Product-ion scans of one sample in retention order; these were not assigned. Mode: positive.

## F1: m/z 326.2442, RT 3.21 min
110.0710, 100
120.0794, 76
129.1011, 39
130.0474, 33
136.0747, 49
138.1271, 38
139.0851, 40
141.1018, 42
150.0539, 37
183.1160, 37
188.0691, 37
193.0998, 35
196.0593, 52
209.0980, 33

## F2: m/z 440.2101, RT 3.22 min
122.0278, 9
159.1164, 13
181.1015, 8
195.1150, 10
227.1776, 10
237.1632, 32
255.1739, 100
256.1765, 19
265.1564, 9
283.1698, 56
284.1711, 10
301.1795, 24
333.1502, 8
351.1617, 19

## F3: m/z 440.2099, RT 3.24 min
120.0814, 11
122.0264, 11
159.1164, 15
199.1113, 10
227.1801, 9
229.1568, 10
237.1634, 42
255.1738, 100
256.1765, 15
265.1573, 9
283.1688, 49
284.1735, 12
301.1805, 18
351.1628, 22

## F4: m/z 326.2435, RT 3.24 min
110.0712, 84
120.0807, 55
129.1035, 66
136.0762, 31
138.0682, 34
148.0754, 39
167.0899, 50
184.0987, 44
194.1040, 51
195.0869, 100
215.1403, 31
246.0988, 32
291.1193, 49
309.1327, 77

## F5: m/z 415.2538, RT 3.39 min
129.1015, 55
130.0657, 27
133.0854, 100
159.0894, 53
159.1116, 46
163.0374, 30
177.1119, 35
199.1787, 80
201.1225, 47
202.1125, 39
216.1225, 29
223.0267, 27
229.1544, 28
244.1628, 29

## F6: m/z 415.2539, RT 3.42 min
120.0800, 58
129.1024, 100
133.0847, 60
136.0744, 63
159.0914, 89
159.1119, 73
177.1103, 71
186.1247, 55
187.1083, 58
201.1236, 90
215.1395, 61
217.1244, 53
229.1538, 56
361.1555, 51

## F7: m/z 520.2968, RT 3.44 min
127.1216, 22
151.1222, 24
164.1057, 23
194.1177, 26
195.1843, 100
199.1805, 28
212.1283, 17
223.1793, 96
227.1751, 18
230.1369, 31
246.1447, 19
251.1748, 92
277.1913, 31
307.2005, 21

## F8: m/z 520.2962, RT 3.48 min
120.0810, 36
129.1022, 24
136.0745, 28
173.1271, 26
187.1082, 34
195.1839, 100
199.1795, 29
201.1244, 40
223.1795, 77
229.1177, 27
246.1416, 25
251.1737, 70
277.1903, 31
307.2009, 22

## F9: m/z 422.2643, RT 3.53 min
110.0716, 52
120.0812, 100
126.0523, 30
129.1027, 46
136.0737, 33
159.0890, 45
169.1322, 56
183.1493, 61
194.0282, 31
197.1281, 74
201.1214, 40
211.1470, 28
227.1096, 31
310.2087, 34

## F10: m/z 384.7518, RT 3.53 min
120.0813, 48
127.0857, 35
129.1011, 100
136.0746, 86
143.1173, 34
156.0091, 34
185.1639, 52
191.0689, 39
193.0987, 33
213.1226, 26
226.1545, 86
244.1685, 30
260.1967, 41
357.2470, 30

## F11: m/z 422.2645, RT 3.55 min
116.0700, 38
120.0800, 100
121.0876, 37
129.1041, 44
169.1327, 66
180.1023, 51
183.1479, 95
187.1042, 38
194.0267, 51
197.1290, 90
201.1208, 39
211.1423, 49
215.1330, 31
217.0901, 32

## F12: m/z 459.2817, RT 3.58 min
107.0489, 23
123.0459, 19
129.1020, 19
133.0864, 79
136.0752, 26
177.1121, 30
183.1138, 35
189.0875, 21
201.1241, 43
206.1186, 100
207.1212, 31
215.1414, 21
229.1166, 30
441.2391, 49

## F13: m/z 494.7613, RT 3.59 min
110.0711, 31
120.0796, 42
129.1025, 33
130.0872, 25
136.0766, 38
159.0917, 23
173.1290, 100
183.1199, 23
185.1023, 28
185.1647, 52
201.1237, 30
229.1185, 28
352.1583, 23
488.2500, 27

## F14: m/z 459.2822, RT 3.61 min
110.0712, 15
129.1014, 14
133.0862, 100
136.0747, 42
159.0902, 13
177.1114, 39
183.1148, 14
201.1236, 39
206.1167, 33
215.1393, 48
228.1299, 16
229.1192, 19
231.1709, 19
441.2442, 17

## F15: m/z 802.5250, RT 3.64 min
187.1048, 10
199.1799, 82
205.0979, 12
213.1221, 14
213.1583, 17
227.1740, 100
228.1784, 32
231.1687, 13
302.1365, 16
306.1413, 9
344.2518, 40
345.2530, 25
555.2407, 9
800.4725, 10

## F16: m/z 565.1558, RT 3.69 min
120.0800, 37
295.0592, 46
307.0599, 32
325.0696, 64
337.0714, 51
349.0703, 43
379.0805, 100
391.0813, 77
409.0906, 79
427.1024, 60
433.0895, 36
481.1116, 34
499.1236, 34
511.1229, 60

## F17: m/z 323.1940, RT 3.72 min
96.0444, 14
122.0591, 4
124.0754, 25
132.1016, 4
136.0754, 43
137.0782, 4
138.0916, 3
140.1061, 6
164.0701, 100
165.0727, 12
182.0802, 13
183.0826, 4
277.1876, 4
323.1942, 17

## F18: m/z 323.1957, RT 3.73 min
96.0442, 7
124.0752, 24
136.0750, 57
137.0777, 5
138.0904, 4
140.1068, 4
164.0704, 100
165.0727, 11
182.0810, 21
323.1967, 14

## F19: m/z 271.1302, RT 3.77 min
100.9901, 36
145.0174, 85
161.0651, 48
163.0281, 68
164.9995, 63
183.0764, 33
189.0437, 92
205.0886, 41
207.0527, 73
227.1017, 41
233.0699, 100
249.1177, 69
251.0798, 43
271.1309, 51

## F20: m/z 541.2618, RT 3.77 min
116.0712, 6
120.0795, 7
129.1020, 5
136.0755, 6
187.1089, 5
199.1806, 13
213.1239, 6
215.1391, 29
217.1192, 11
227.1747, 11
229.1523, 17
235.1083, 6
316.1877, 6
541.2620, 100

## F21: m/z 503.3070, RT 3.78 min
120.0810, 12
129.1011, 15
131.0700, 13
133.0858, 100
136.0739, 12
171.1130, 11
173.1276, 12
177.1112, 39
199.1815, 14
217.1179, 13
226.1212, 11
229.1551, 10
230.1377, 12
325.2237, 10

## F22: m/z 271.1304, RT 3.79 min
91.0546, 50
145.0161, 70
152.0611, 31
153.0694, 39
163.0249, 41
164.9994, 64
174.9959, 34
181.0641, 61
189.0439, 83
207.0514, 54
233.0686, 100
249.1174, 31
251.0815, 32
271.1310, 55

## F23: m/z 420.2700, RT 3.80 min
120.0807, 77
127.0858, 33
129.1020, 100
136.0752, 40
143.1175, 27
155.0805, 28
157.1336, 87
171.1126, 42
185.1272, 60
215.1377, 34
226.1536, 72
247.1067, 30
260.1960, 32
263.1391, 47

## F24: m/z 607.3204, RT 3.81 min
130.0645, 19
132.0799, 15
159.0910, 78
160.0952, 14
170.0597, 33
175.1191, 17
187.0869, 20
200.1426, 43
227.1519, 18
255.1471, 71
272.1745, 100
273.1760, 16
300.1695, 19
385.2543, 19

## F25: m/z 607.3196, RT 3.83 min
130.0654, 19
132.0798, 15
159.0905, 83
170.0599, 33
175.1184, 16
187.0855, 23
200.1425, 31
227.1556, 14
255.1467, 54
272.1737, 100
273.1173, 14
273.1776, 18
300.1677, 15
385.2524, 19

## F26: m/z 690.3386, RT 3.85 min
136.0753, 5
201.1230, 6
203.0859, 6
213.1229, 100
214.1257, 10
215.1369, 6
229.1553, 5
243.1353, 5
244.0908, 5
245.0919, 7
301.1232, 5
329.1148, 10
347.1257, 7
460.2150, 5

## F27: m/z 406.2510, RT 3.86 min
120.0806, 78
127.1228, 92
141.0654, 35
151.1221, 56
152.1062, 60
164.1070, 52
166.0865, 39
196.1422, 49
197.1277, 33
212.1287, 36
230.1375, 48
249.1232, 43
286.2113, 45
323.1954, 100

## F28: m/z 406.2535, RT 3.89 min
120.0807, 24
127.1229, 58
151.1221, 40
152.1067, 18
164.1065, 43
210.1119, 14
212.1274, 25
230.1384, 24
241.1911, 16
245.1861, 21
277.1899, 14
286.2132, 38
311.1950, 13
323.1962, 100

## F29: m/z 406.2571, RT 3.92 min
120.0808, 50
127.1235, 100
151.1236, 55
152.1080, 45
164.1075, 63
197.1297, 25
210.1140, 21
212.1292, 29
215.1394, 43
230.1385, 34
241.1931, 26
245.1870, 22
286.2137, 37
323.1983, 99

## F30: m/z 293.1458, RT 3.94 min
110.0721, 30
145.0182, 51
152.0582, 48
161.0650, 63
163.0281, 55
183.0808, 34
189.0434, 96
207.0538, 61
233.0717, 100
249.1189, 36
251.0815, 41
271.1325, 58
277.0970, 47
293.1443, 82

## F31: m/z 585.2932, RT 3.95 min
120.0805, 7
129.1023, 5
159.0933, 5
173.0578, 10
183.1151, 5
185.1654, 6
201.1229, 7
213.1257, 8
215.1382, 7
229.1188, 8
229.1555, 9
244.0945, 22
583.2949, 10
585.2947, 100

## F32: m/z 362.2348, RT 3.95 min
110.0716, 12
112.0807, 7
120.0822, 18
121.0649, 8
122.0969, 12
136.0766, 8
140.1077, 11
154.1251, 7
159.0807, 6
166.0842, 9
173.1297, 24
196.1711, 100
243.1280, 6
362.2337, 82

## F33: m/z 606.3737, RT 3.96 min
151.1247, 14
195.1864, 53
199.1816, 28
219.1348, 41
223.1810, 78
227.1756, 33
251.1765, 100
252.1787, 22
277.1923, 46
305.1876, 22
307.2029, 44
325.2137, 16
335.1974, 14
553.3287, 16

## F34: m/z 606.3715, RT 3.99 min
151.1226, 18
195.1852, 65
199.1797, 27
212.1278, 17
219.1340, 26
223.1807, 84
227.1745, 27
251.1751, 100
252.1783, 21
277.1916, 37
305.1849, 25
307.2002, 31
325.2120, 23
335.1964, 19

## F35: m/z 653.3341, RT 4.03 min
120.0797, 5
129.1024, 3
130.0636, 4
136.0770, 4
166.0847, 4
185.0909, 3
187.1421, 3
199.1795, 4
213.0868, 5
215.1382, 22
243.1339, 4
247.1106, 4
427.2202, 12
653.3341, 100

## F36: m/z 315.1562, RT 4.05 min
145.0164, 54
161.0645, 44
163.0272, 36
174.0716, 23
183.0774, 19
189.0426, 68
196.0851, 28
207.0546, 51
233.0690, 100
251.0798, 49
271.1294, 29
277.0955, 54
293.1447, 42
315.1561, 86

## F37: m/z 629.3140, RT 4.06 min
120.0787, 2
129.1014, 2
133.0883, 1
159.0932, 2
173.1264, 2
201.1223, 3
213.1231, 3
228.1377, 2
229.1172, 2
271.1091, 1
289.1414, 2
418.1921, 2
627.2740, 2
629.3141, 100

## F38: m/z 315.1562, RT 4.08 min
100.9912, 36
145.0170, 35
161.0643, 26
163.0286, 26
189.0434, 59
196.0844, 25
207.0530, 64
218.0986, 22
233.0697, 93
251.0795, 33
271.1278, 22
277.0971, 48
293.1422, 38
315.1575, 100

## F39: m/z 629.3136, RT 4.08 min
110.0700, 4
136.0748, 4
143.1188, 4
159.0910, 4
180.1020, 4
187.1072, 5
200.1395, 5
201.1247, 3
227.1725, 4
229.1515, 5
245.1138, 5
284.1938, 4
627.3164, 6
629.3145, 100

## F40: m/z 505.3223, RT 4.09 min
127.1229, 17
151.1222, 32
164.1061, 29
195.1853, 100
199.1798, 47
212.1270, 31
223.1800, 100
227.1738, 23
230.1380, 27
231.1695, 17
251.1748, 84
277.1906, 69
307.2009, 23
422.2640, 22

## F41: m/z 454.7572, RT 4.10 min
120.0801, 100
129.1019, 54
136.0766, 28
147.1122, 27
161.0918, 56
187.1074, 39
189.0864, 29
201.1219, 54
207.1129, 44
215.1013, 28
235.1073, 34
263.1017, 47
350.1336, 48
362.1686, 28

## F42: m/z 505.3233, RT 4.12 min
127.1229, 19
151.1223, 31
164.1065, 38
195.1850, 100
199.1801, 37
212.1281, 28
223.1803, 86
224.1835, 15
227.1753, 16
230.1385, 25
251.1753, 63
277.1909, 62
307.2025, 21
422.2646, 15

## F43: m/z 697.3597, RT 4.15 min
110.0708, 2
136.0754, 2
159.0865, 2
169.1318, 2
171.1107, 2
201.1229, 3
213.1209, 4
229.1130, 2
229.1535, 2
288.1221, 2
373.2108, 3
694.3262, 2
695.3015, 2
697.3615, 100

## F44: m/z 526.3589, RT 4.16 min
116.0701, 12
120.0803, 16
129.1010, 10
175.0868, 11
177.1019, 14
185.1640, 13
187.1070, 19
203.0853, 15
213.1229, 100
213.1597, 19
214.1262, 20
215.1378, 36
227.1740, 20
229.1534, 11

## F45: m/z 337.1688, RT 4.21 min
136.0753, 64
145.0164, 26
164.0697, 100
182.0811, 33
189.0437, 33
196.0833, 20
207.0530, 17
218.0999, 14
233.0686, 29
251.0809, 16
277.0947, 20
293.1399, 14
315.1564, 18
337.1694, 59

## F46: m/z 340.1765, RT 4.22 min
110.0617, 29
124.0750, 39
136.0741, 84
137.0787, 52
150.0899, 33
164.0700, 85
165.0734, 100
165.1052, 31
176.1409, 42
219.1528, 30
239.1767, 42
265.1502, 29
337.6702, 44
338.1707, 36

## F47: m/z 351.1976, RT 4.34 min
110.0679, 15
120.0799, 18
133.0844, 17
144.0789, 17
159.0904, 20
163.0400, 16
175.1238, 45
177.0547, 25
177.1092, 36
194.1169, 100
218.0859, 16
222.1113, 65
334.2120, 25
335.2108, 17

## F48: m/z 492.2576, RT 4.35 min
103.0539, 2
120.0800, 4
121.0642, 5
122.0944, 4
138.0910, 18
154.1208, 2
156.1012, 8
194.1526, 32
195.1564, 3
212.1614, 4
229.1527, 3
304.1508, 3
436.1942, 3
492.2572, 100

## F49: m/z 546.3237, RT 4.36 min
110.0686, 17
120.0801, 39
136.0755, 17
143.1153, 16
171.1093, 15
180.1003, 19
187.1062, 100
187.1427, 17
188.1081, 16
215.1349, 15
219.1468, 59
245.1039, 29
247.1420, 37
263.1364, 15

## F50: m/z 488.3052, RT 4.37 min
110.0689, 22
120.0800, 35
138.0900, 37
156.1000, 54
178.0876, 21
181.1052, 22
194.1524, 100
212.1270, 22
215.1379, 68
229.1545, 34
234.1247, 20
263.1378, 31
270.1791, 90
488.3048, 21

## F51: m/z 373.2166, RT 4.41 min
120.0799, 17
133.0873, 48
144.0747, 17
159.0910, 12
160.0767, 10
170.0615, 66
177.1152, 43
180.1015, 21
215.1442, 22
233.1559, 100
234.1590, 23
258.1207, 11
331.1773, 10
357.1527, 13

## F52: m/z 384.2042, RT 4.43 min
116.0684, 13
120.0797, 15
130.0636, 14
165.0682, 13
166.0873, 16
168.0992, 22
180.1032, 26
190.0500, 13
233.0713, 21
247.1024, 20
277.0993, 13
381.7032, 34
382.1986, 21
384.2043, 100

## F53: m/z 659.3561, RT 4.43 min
136.0750, 20
147.0757, 21
157.0604, 24
171.1132, 20
175.0706, 24
199.1089, 18
213.1214, 26
226.1563, 33
228.0979, 44
229.1545, 100
246.1071, 22
268.1309, 18
300.1529, 21
657.3626, 39

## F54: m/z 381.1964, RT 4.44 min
120.0795, 28
121.0838, 18
133.0857, 27
163.0274, 18
177.1124, 18
180.1016, 59
207.0576, 19
218.0989, 22
233.0696, 39
251.0793, 19
262.1210, 17
277.0940, 29
359.1821, 38
381.1941, 100

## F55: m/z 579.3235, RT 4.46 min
120.0812, 20
155.0801, 18
180.1002, 21
185.0905, 17
185.1652, 23
191.1156, 25
197.1272, 18
215.1384, 100
219.1100, 18
229.1551, 26
233.1614, 22
243.1328, 45
369.2105, 20
387.2232, 18

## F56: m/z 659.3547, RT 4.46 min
120.0817, 27
129.1008, 33
136.0741, 41
147.0741, 30
157.0608, 26
171.1133, 45
175.0710, 36
215.1381, 57
226.1565, 43
229.1166, 26
229.1526, 100
230.1534, 29
246.1078, 32
657.3702, 61

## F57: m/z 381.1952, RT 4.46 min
120.0795, 12
124.0759, 15
133.0857, 10
161.0653, 6
174.0668, 6
177.1076, 6
180.1007, 100
181.1054, 12
233.0679, 7
251.0766, 7
277.0927, 12
303.1690, 8
359.1828, 6
381.1928, 20

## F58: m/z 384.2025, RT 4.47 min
102.0667, 47
111.0736, 23
120.0811, 18
124.0786, 30
131.0679, 19
133.0854, 100
136.0748, 19
177.1112, 35
180.1004, 61
224.1214, 17
270.1798, 19
381.6920, 24
382.1968, 17
384.2027, 44

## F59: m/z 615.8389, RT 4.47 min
110.0736, 30
120.0804, 73
129.1005, 40
131.0814, 52
159.0780, 49
171.1114, 30
173.1289, 48
180.1023, 31
226.1532, 39
229.1545, 100
403.2062, 34
613.2966, 34
613.3157, 41
614.2324, 31

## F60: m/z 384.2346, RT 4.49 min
102.0666, 29
111.0722, 8
124.0786, 15
133.0855, 100
146.0915, 7
155.1007, 14
177.1114, 28
180.1037, 17
224.1748, 7
226.1203, 8
228.1004, 19
256.0941, 8
258.1381, 7
268.1020, 8

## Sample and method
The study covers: Homo sapiens, Rattus norvegicus
Mass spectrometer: maXis
Preparation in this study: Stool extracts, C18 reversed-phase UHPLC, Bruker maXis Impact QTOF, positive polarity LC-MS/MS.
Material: stool
Method: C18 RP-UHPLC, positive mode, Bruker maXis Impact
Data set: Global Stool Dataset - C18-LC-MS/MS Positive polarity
